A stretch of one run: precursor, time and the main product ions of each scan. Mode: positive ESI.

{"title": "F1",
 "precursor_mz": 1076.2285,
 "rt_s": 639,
 "mz": [81.0304,87.0443,200.1277,226.9534,1052.7228,1053.2167,1054.4536,1071.7733,1073.2489,1073.7549,1074.0699,1074.2576,1074.6227,1076.2261],
 "rel_int": [5,6,3,4,11,6,4,4,12,20,4,14,6,100]}

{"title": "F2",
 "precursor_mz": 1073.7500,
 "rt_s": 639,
 "mz": [87.0425,195.1479,200.1229,620.6509,886.5858,988.6877,1046.5471,1048.7238,1053.2277,1069.7052,1070.7784,1071.2457,1071.7825,1073.7524],
 "rel_int": [27,16,22,23,17,20,18,16,17,26,50,25,20,100]}

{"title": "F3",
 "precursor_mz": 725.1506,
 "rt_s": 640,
 "mz": [87.0439,117.0898,316.2043,663.4562,685.4354,686.4387,706.1511,706.4805,706.8237,721.4991,722.5089,723.1742,723.4982,725.1541],
 "rel_int": [30,8,6,6,54,18,25,14,10,10,11,15,38,100]}

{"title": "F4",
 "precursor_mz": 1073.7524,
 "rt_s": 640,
 "mz": [87.0443,88.0504,261.1710,341.1867,473.7958,795.5412,1024.1991,1026.3562,1052.6703,1052.7249,1053.2346,1065.9536,1070.1666,1073.7552],
 "rel_int": [38,31,15,15,15,17,15,15,23,28,28,15,21,100]}

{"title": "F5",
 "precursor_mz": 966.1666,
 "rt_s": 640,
 "mz": [99.0765,453.2999,659.4532,720.4645,922.6154,923.5969,942.6490,944.1534,953.0458,962.9280,963.1758,963.6959,964.1940,966.1541],
 "rel_int": [7,8,7,7,11,8,9,8,9,7,14,26,14,100]}

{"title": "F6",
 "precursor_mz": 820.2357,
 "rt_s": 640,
 "mz": [81.0315,87.0411,145.0874,200.1197,451.1909,806.5924,816.0602,816.5449,816.5795,817.4915,817.5584,817.6879,818.5925,820.2293],
 "rel_int": [26,55,21,27,23,31,43,25,32,26,22,26,30,100]}

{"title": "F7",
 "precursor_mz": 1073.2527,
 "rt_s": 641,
 "mz": [87.0442,117.0944,175.1367,188.0722,215.1373,707.4792,822.5469,1052.7151,1053.2468,1053.7056,1065.6345,1069.2030,1070.6847,1073.2534],
 "rel_int": [22,27,17,12,12,14,12,17,27,13,14,15,14,100]}

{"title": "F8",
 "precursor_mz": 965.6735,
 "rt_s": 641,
 "mz": [87.0508,157.1200,670.9624,835.5746,942.6486,961.1506,961.1938,961.6788,962.1672,962.6514,962.6915,963.1788,963.6952,965.6603],
 "rel_int": [12,16,9,8,10,14,11,19,14,10,10,26,37,100]}

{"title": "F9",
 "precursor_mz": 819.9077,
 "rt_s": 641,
 "mz": [117.0896,229.1422,337.1078,353.8872,417.2464,734.5020,786.0110,795.3286,816.0219,816.0710,816.5646,817.0630,818.2558,819.9040],
 "rel_int": [35,24,21,22,24,23,28,23,25,74,63,37,27,100]}

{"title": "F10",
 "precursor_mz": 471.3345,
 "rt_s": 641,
 "mz": [87.0265,118.9581,123.0852,213.9812,275.1636,305.7129,321.0823,337.0709,337.1079,468.5331,469.1252,469.3481,469.3885,471.3345],
 "rel_int": [4,4,6,5,4,5,4,5,33,5,4,11,5,100]}

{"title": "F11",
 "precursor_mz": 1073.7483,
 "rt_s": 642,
 "mz": [87.0453,175.1330,203.1267,229.1463,233.1720,337.0983,1052.7144,1053.1981,1053.7222,1054.2714,1070.7719,1071.2440,1071.5675,1073.7584],
 "rel_int": [62,14,18,15,19,16,20,18,15,18,37,10,12,100]}

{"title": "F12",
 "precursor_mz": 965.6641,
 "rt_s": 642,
 "mz": [99.0801,157.1242,206.1446,552.0702,667.8882,913.6313,921.6191,931.6347,942.6746,943.1567,961.6638,963.1877,963.6624,965.6578],
 "rel_int": [16,11,12,14,10,10,16,12,22,14,29,33,24,100]}

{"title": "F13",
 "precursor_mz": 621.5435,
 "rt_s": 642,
 "mz": [269.9326,311.9367,326.8579,337.0953,515.3225,527.3464,573.3571,574.3609,617.9090,619.2984,619.3682,619.4459,619.5238,621.5406],
 "rel_int": [4,4,8,6,8,8,6,6,6,14,100,16,4,52]}

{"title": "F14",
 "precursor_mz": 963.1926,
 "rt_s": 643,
 "mz": [81.0266,87.0443,337.1019,921.6430,938.3250,943.1474,943.6457,959.6416,960.0914,960.1608,960.5554,960.6583,961.1767,961.6561],
 "rel_int": [14,27,25,15,14,22,17,100,21,50,15,89,39,39]}

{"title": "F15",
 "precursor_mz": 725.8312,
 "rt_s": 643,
 "mz": [81.0307,87.0438,117.0903,287.1844,295.8591,685.4396,686.4378,687.4503,706.8348,723.1621,723.4929,723.8333,724.1713,725.8284],
 "rel_int": [4,15,6,4,4,25,16,5,6,16,21,18,15,100]}

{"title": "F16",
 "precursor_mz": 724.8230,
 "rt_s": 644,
 "mz": [81.0308,87.0449,117.0909,186.1266,233.1757,291.2154,313.1996,685.4373,686.4379,706.1544,721.5038,722.5041,723.1656,724.8163],
 "rel_int": [9,25,11,7,7,6,8,56,15,12,10,8,50,100]}

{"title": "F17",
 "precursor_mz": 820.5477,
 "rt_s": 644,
 "mz": [81.0313,87.0432,189.0599,229.1405,316.2261,337.1087,787.2463,806.2130,806.8921,816.0607,817.0545,818.0646,818.5934,818.9370],
 "rel_int": [39,51,36,48,35,80,36,49,100,42,50,44,78,45]}

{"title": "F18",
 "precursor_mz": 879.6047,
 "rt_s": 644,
 "mz": [158.9731,383.9273,436.3047,471.3437,617.9175,821.8925,843.5508,860.9332,876.6221,877.4921,877.5936,877.9172,877.9587,879.6036],
 "rel_int": [13,12,16,12,15,19,20,20,32,12,19,15,13,100]}

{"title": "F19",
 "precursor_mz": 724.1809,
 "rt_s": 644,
 "mz": [81.0331,87.0436,175.1297,229.1427,233.1714,409.2636,505.3354,685.4369,686.4339,706.1505,721.5071,721.8544,722.1890,724.1753],
 "rel_int": [20,72,24,23,19,18,18,100,59,18,57,20,18,57]}

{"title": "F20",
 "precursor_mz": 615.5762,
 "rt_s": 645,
 "mz": [87.0418,90.9766,191.1286,198.9793,573.3791,611.8911,611.9302,612.4086,613.2389,613.3425,613.4232,613.6249,613.9277,615.5787],
 "rel_int": [11,7,6,7,8,7,8,29,6,14,6,6,6,100]}

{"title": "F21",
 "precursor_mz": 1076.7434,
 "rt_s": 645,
 "mz": [87.0432,99.0837,200.1299,679.4595,738.5031,853.6065,1052.7218,1053.2223,1053.7281,1073.2454,1073.7563,1074.2544,1074.7416,1076.7380],
 "rel_int": [13,3,6,3,3,3,7,8,3,13,25,19,9,100]}

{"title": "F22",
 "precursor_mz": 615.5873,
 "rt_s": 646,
 "mz": [87.0418,283.2601,315.9517,337.1032,573.3651,573.4214,588.9053,611.8921,612.3854,612.8979,613.3429,613.4298,613.9359,615.5792],
 "rel_int": [5,5,5,9,6,4,4,7,6,6,5,4,7,100]}

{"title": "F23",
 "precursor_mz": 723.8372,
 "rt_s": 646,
 "mz": [87.0420,117.0921,255.1607,258.1632,389.2510,438.2849,496.3234,525.3506,563.3953,685.4380,686.4360,721.5057,722.1957,723.8360],
 "rel_int": [16,19,18,14,17,14,15,16,14,100,35,25,17,63]}

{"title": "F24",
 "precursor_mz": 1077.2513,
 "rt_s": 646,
 "mz": [175.1345,229.1399,1053.2052,1053.7214,1068.4084,1073.2266,1073.7555,1074.2620,1074.7878,1074.8658,1075.2660,1075.6107,1075.7260,1077.2494],
 "rel_int": [4,4,5,7,4,11,13,29,14,3,13,5,85,100]}

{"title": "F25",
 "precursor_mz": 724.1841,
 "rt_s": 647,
 "mz": [115.0731,117.0907,159.1361,175.1377,273.1889,305.8812,325.2163,409.2661,496.3338,621.4117,679.4552,685.4376,686.4374,724.1810],
 "rel_int": [15,51,14,18,15,14,15,14,14,16,20,100,39,68]}

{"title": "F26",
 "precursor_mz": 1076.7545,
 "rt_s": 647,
 "mz": [87.0444,99.0782,314.2095,678.4332,707.4766,737.5056,1030.2284,1052.7242,1053.7391,1073.2521,1073.7490,1074.0504,1074.2667,1074.7771],
 "rel_int": [33,27,16,19,17,21,16,26,16,66,77,17,93,100]}

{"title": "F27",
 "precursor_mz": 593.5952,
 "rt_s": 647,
 "mz": [97.0673,157.1278,255.1465,309.3258,309.8810,310.3104,311.3119,323.1562,327.3317,408.2352,421.9469,590.4163,591.3682,593.5945],
 "rel_int": [8,6,6,17,6,100,36,6,10,6,6,8,12,54]}

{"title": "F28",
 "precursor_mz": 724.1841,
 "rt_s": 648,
 "mz": [87.0428,267.1838,305.8785,447.2904,467.3090,554.3721,563.3799,621.4293,679.4709,685.4313,686.4456,719.4929,722.5219,724.1784],
 "rel_int": [38,20,20,19,31,19,28,19,39,75,36,21,23,100]}

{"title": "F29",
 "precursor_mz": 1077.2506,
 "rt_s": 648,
 "mz": [87.0435,447.3033,737.4907,795.5408,1052.7451,1073.2454,1073.7504,1074.0713,1074.2665,1074.7690,1075.2902,1075.4962,1075.7256,1077.2504],
 "rel_int": [7,4,4,4,3,5,5,4,10,10,7,4,33,100]}

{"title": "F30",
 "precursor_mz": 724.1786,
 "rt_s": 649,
 "mz": [99.0817,117.0895,175.1320,186.1249,267.1702,305.8727,325.2230,389.2523,447.2895,685.4349,686.4370,721.5026,722.5190,724.1815],
 "rel_int": [18,35,32,23,21,27,23,19,34,57,21,17,16,100]}

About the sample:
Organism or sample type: Homo sapiens
Mass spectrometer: maXis
Sample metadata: material: feces
Project: Danone fermentation study
